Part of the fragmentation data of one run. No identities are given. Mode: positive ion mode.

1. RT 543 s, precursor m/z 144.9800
62.9294 20
103.9555 13
121.9661 100
144.9821 3

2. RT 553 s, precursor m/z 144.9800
62.9294 21
103.9555 14
121.9660 100
144.9820 3

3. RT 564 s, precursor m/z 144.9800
62.9294 20
103.9555 14
121.9660 100
144.9818 4

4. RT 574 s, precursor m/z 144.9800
62.9294 16
103.9554 12
120.9651 3
121.9660 100
144.9819 4

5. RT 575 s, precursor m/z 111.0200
70.0654 100
87.0042 83
88.0042 80
97.0096 25

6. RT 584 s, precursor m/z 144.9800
62.9294 18
103.9555 12
120.9648 3
121.9660 100
144.9818 5

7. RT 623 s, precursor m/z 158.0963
90.9766 49
97.0797 5
97.0853 4
102.0915 6
117.9594 4
158.0963 100

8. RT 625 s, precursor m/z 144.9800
62.9294 19
103.9555 12
121.9660 100
144.9819 5

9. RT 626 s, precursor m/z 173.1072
57.9121 1
165.2017 2
173.1068 100

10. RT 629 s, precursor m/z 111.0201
70.0654 100
100.0980 60
104.0941 72

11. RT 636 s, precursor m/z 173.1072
54.8975 1
173.1068 100

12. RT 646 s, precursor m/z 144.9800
62.9294 17
103.9554 11
121.9660 100
144.9822 3

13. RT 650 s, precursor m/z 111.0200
70.0655 100
88.0040 26

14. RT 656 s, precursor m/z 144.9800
62.9294 17
103.9555 11
121.9661 100
144.9821 3

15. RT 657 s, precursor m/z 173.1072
66.8910 1
173.1069 100

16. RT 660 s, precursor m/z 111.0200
60.9934 44
61.9131 50
70.0654 100
83.0604 68
88.0043 70
92.9761 67
108.1425 63

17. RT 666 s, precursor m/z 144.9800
62.9294 21
103.9555 13
121.9660 100
144.9820 3

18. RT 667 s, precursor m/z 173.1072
53.0591 1
173.1071 100

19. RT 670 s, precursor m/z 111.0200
51.7427 33
66.7328 45
70.0654 100
73.8733 32
91.7317 36
97.5108 40

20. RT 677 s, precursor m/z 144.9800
62.9294 19
103.9555 13
121.9660 100
144.9821 4

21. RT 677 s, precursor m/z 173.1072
132.0804 3
173.1070 100

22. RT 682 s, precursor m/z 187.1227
64.0177 4
88.0215 7
122.9645 6
143.8205 4
187.1225 100

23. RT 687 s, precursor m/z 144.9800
62.9294 18
103.9554 13
121.9660 100
144.9817 4

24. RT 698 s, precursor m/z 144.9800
62.9294 20
103.9554 13
121.9660 100
144.9821 3

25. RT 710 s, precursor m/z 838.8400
90.9767 42
102.9345 4
133.1271 3
158.9640 50
226.9514 100
308.7148 4
362.9253 20
366.7962 4
548.1927 4
551.6301 4

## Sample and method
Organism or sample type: Rattus norvegicus
MS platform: Q Exactive
Preparation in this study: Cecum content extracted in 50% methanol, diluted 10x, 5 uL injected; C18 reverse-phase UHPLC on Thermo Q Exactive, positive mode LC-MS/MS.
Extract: 50% MeOH
Setting: site NY
Material: cecum
Method: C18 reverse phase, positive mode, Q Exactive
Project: CMI - SEED - Cecum Metabolomics
Repository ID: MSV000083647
